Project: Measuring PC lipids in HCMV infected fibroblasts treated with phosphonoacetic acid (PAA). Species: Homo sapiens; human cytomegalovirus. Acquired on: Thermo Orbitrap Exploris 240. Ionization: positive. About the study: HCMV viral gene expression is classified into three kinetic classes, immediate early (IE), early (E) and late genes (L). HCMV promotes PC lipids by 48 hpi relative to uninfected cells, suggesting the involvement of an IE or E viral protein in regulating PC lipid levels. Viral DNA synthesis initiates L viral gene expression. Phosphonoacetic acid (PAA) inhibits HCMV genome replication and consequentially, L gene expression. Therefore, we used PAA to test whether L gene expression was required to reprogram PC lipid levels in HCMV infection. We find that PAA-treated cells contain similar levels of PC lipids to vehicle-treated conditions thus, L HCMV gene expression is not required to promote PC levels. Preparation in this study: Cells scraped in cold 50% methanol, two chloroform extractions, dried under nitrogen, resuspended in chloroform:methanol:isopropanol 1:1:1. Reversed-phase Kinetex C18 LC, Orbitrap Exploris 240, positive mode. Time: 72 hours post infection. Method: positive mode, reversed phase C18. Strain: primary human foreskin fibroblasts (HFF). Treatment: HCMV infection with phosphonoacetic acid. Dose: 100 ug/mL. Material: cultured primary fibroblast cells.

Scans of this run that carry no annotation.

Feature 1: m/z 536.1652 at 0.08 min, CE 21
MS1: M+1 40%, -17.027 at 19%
138.1309 33
281.0522 47
299.0610 33
443.1420 28
536.1663 100

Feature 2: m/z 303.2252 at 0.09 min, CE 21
67.0494 42
102.1276 100
147.9881 45
272.1351 51
296.7633 49

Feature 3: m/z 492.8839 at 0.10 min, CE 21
56.9170 12
58.0471 8
70.9490 9
88.0626 10
97.1128 8
102.1276 100
106.8690 9
138.9750 9
147.8483 8
152.1555 9
158.9643 23
203.0855 80
215.8501 9
222.7522 10
460.1096 10

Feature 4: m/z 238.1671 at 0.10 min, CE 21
80.1035 6
131.0859 12
132.0889 26
202.0780 48
203.0856 13
231.2179 7
238.1671 100

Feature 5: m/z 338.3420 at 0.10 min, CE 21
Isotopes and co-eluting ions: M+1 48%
145.0846 13
202.0778 83
202.7632 11
203.0866 14
306.9240 13
325.8587 11
338.3426 100

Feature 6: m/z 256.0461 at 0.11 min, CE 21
79.0529 6
194.0093 40
197.0275 7
243.8973 7
256.0458 100

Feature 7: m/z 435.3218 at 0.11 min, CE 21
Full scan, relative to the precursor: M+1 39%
162.8713 15
202.0777 100
203.0845 18
353.3880 14
423.9634 13

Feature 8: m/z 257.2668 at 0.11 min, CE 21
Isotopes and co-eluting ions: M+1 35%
59.0075 11
195.0134 15
202.0775 91
203.8226 12
257.2670 100

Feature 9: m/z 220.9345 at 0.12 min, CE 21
52.0169 12
60.8929 12
69.8780 11
74.0691 12
75.9266 11
90.9766 40
112.1460 10
165.0551 18
202.0774 100
203.0846 21

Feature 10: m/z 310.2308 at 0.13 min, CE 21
50.9996 15
86.0044 16
125.1073 19
202.0780 100
207.1861 32
310.2309 79

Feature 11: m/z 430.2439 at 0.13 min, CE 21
89.9178 48
126.0897 49
148.9702 47
158.9645 100
217.8648 54
250.8283 58
430.2419 77

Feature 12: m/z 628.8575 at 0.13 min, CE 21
82.9862 12
87.9868 11
202.0776 100
203.0825 12
359.3905 13
509.2838 14
531.8723 13

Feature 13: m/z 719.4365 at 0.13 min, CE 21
157.8645 18
159.9010 16
202.0779 100
203.0846 16
534.2175 21

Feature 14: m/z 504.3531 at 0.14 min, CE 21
102.1283 13
105.8510 12
187.8065 14
194.2401 13
202.0779 100
359.8394 16
413.2736 13

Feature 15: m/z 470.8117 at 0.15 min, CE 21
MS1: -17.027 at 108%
50.2215 83
56.8811 85
65.2589 82
81.2668 75
96.5805 80
107.1681 78
112.2251 89
152.1602 100
181.7165 78
237.7358 78
382.2035 95

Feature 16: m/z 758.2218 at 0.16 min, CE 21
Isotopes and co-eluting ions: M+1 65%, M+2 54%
149.0449 11
167.0556 5
221.0844 12
225.0428 5
239.0947 6
257.7554 3
270.8536 3
272.8271 3
281.0509 20
295.1034 4
299.0617 25
341.0176 7
355.0695 17
359.0294 15
415.0355 17
429.0878 16
503.1071 12
758.2217 100

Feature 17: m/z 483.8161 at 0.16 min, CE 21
51.9663 86
72.9137 100
74.0145 86
164.1295 90
215.8599 87
271.7292 87
374.2532 93

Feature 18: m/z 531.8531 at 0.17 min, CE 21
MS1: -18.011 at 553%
132.8481 12
203.0850 100
238.7640 13
267.2068 12

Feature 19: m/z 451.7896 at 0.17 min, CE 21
60.0808 23
75.9421 9
160.1631 10
203.0851 100
214.8422 9

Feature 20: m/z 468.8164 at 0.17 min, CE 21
59.0501 95
62.0555 80
74.9928 79
175.0886 91
365.0685 80
423.6648 100

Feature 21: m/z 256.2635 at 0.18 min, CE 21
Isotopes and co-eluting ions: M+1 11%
141.1620 2
194.0087 12
256.2634 100

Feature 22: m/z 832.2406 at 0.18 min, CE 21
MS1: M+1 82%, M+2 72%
143.8243 5
201.0533 5
202.9142 5
203.0855 27
221.0846 6
239.0952 9
264.2401 5
281.0508 8
285.0103 5
299.0626 17
355.0703 53
832.2394 100

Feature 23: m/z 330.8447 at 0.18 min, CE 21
136.1191 19
183.1718 20
203.0859 100
245.8776 20
330.8441 61

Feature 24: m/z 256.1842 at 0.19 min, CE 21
107.0630 1
194.0092 11
252.8979 2
256.1841 100

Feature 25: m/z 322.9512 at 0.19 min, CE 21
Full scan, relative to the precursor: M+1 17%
75.9565 26
199.9336 26
281.9118 100
322.9519 55

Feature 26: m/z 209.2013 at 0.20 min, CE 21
189.2389 2
209.2011 100

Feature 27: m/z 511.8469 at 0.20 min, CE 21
88.0845 65
255.8489 76
256.9261 61
285.2011 100
306.2161 64
340.2068 64
394.1995 61
415.2137 59

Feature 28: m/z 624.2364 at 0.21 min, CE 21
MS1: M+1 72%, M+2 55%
103.9850 35
110.0408 36
119.0337 31
221.0845 94
225.0437 52
239.0940 75
295.1030 82
552.5826 36
558.6682 33
624.2367 100

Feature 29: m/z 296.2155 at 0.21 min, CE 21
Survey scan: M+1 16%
90.9768 25
96.1195 6
111.8467 7
125.1077 21
207.1856 61
223.7911 7
296.2154 100

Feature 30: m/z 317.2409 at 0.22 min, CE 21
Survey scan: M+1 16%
52.9972 32
89.1010 30
99.8590 31
102.1278 100
224.2824 37

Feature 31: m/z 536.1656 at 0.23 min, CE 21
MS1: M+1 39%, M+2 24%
91.8807 30
299.0617 49
312.3774 30
335.2674 28
404.8124 31
415.0365 61
536.1661 100

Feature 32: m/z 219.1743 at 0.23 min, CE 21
58.0860 6
86.9305 5
107.1297 6
219.1744 100

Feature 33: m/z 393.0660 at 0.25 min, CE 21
71.0855 27
74.9910 34
149.0234 65
209.8502 29
248.9892 29
393.0659 100

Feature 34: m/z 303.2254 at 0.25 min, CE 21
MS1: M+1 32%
53.9571 18
102.1279 45
143.9019 16
201.0101 17
203.0861 100
257.1421 16
282.6974 20

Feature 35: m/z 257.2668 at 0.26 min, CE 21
68.9762 7
86.9430 9
90.9766 9
91.9330 7
125.9637 8
198.7723 7
257.2669 100

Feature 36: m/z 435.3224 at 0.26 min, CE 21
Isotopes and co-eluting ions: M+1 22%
95.0540 22
119.0944 20
203.0850 100
426.2687 22

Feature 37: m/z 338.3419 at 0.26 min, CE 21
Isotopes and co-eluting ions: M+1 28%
76.0753 9
109.8816 9
137.8291 9
203.0850 60
221.9129 8
241.0142 9
271.1229 11
281.0536 9
338.3421 100

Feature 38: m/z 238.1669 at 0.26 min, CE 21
72.0202 9
124.8581 8
131.0856 26
132.0887 22
238.1668 100

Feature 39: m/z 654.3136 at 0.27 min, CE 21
73.9508 82
90.0871 100
107.5082 90
119.6010 91
124.2788 89
302.4632 93
311.5728 96

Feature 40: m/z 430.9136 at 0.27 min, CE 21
98.9840 19
108.1330 13
158.9641 38
200.2215 12
203.0852 100
260.7361 15
418.8933 15

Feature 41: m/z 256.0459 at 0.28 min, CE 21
52.0298 10
153.8116 8
194.0090 75
239.7910 8
256.0458 100

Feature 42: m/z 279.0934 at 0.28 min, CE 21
57.0699 19
97.1353 8
104.8972 8
149.0232 100
167.0341 27
203.0859 43
279.0930 66

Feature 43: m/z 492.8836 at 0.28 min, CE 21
55.9643 8
85.8723 10
102.1277 100
149.1152 9
157.9330 8
158.9642 9

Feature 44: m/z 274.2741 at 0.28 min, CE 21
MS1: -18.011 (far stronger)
59.9744 11
203.0856 83
274.2736 100

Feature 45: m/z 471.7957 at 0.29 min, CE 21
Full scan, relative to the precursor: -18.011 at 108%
90.9612 15
130.8239 18
136.8644 17
172.8187 20
203.0854 100
223.0304 19
232.2135 17
445.0507 19
464.9899 22

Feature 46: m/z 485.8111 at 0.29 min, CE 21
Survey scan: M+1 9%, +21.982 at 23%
87.9314 63
99.8585 60
223.2449 64
237.1444 59
261.2705 62
332.8842 63
471.7961 100

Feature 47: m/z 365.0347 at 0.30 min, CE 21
109.9708 29
165.1364 32
248.9139 31
365.0339 100

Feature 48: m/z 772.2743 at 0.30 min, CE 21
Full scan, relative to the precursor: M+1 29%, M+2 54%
105.8910 59
132.1683 56
135.0354 70
501.4712 77
746.8849 63
772.2703 100

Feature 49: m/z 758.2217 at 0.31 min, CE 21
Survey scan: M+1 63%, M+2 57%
80.8990 3
149.0450 8
221.0842 7
225.0433 4
226.0866 3
239.0944 5
281.0517 15
285.0111 3
299.0617 27
341.0161 6
344.9761 3
355.0697 12
359.0287 14
415.0365 13
429.0881 13
503.1079 13
531.6995 3
758.2210 100

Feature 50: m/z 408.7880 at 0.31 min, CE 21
93.8971 16
202.0777 100
203.0829 15
290.3592 17
318.7912 25

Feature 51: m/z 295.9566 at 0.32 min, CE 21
82.0997 18
90.9766 75
125.1075 48
202.0778 80
207.1855 100
278.9203 18
295.9564 38

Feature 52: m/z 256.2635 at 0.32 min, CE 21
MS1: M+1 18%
51.0121 2
194.0094 13
202.0776 10
256.2634 100

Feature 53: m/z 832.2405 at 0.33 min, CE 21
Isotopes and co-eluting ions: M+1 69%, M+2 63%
149.0445 7
199.1532 6
202.0780 36
221.0851 13
281.0510 8
294.9379 6
299.0618 21
319.7741 6
341.0218 7
355.0699 66
359.0273 10
415.0371 8
429.0864 8
447.1313 7
501.2631 6
512.0877 6
707.9214 5
832.2416 100

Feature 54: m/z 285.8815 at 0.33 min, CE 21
53.9884 19
159.8436 17
202.0776 100

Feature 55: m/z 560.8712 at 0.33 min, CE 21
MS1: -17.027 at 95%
69.0941 18
71.9253 15
109.0387 15
121.1055 13
181.7887 14
202.0776 100
302.8183 14
367.2103 15
484.9503 15
500.7052 14

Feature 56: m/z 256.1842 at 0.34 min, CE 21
77.9237 2
194.0095 13
201.0085 1
202.0775 10
203.0834 2
205.2347 1
254.0889 2
256.1841 100

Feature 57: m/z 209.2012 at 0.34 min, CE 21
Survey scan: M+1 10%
170.0795 2
171.0793 2
202.0777 14
203.8232 2
209.2011 100

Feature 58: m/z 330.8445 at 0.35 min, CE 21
65.0725 16
117.0359 15
202.0779 100
203.0839 21
251.1875 15
282.8281 14

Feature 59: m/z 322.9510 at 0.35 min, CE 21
72.0919 19
74.0487 19
89.8640 17
138.8559 17
162.1741 18
202.0781 100
203.0824 28
234.0063 20
281.9116 32
322.9508 37

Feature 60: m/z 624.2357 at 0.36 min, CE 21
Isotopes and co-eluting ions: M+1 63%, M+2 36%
203.8980 28
221.0851 57
239.0959 62
277.7523 36
295.1030 42
445.1141 32
555.2789 31
624.2352 100
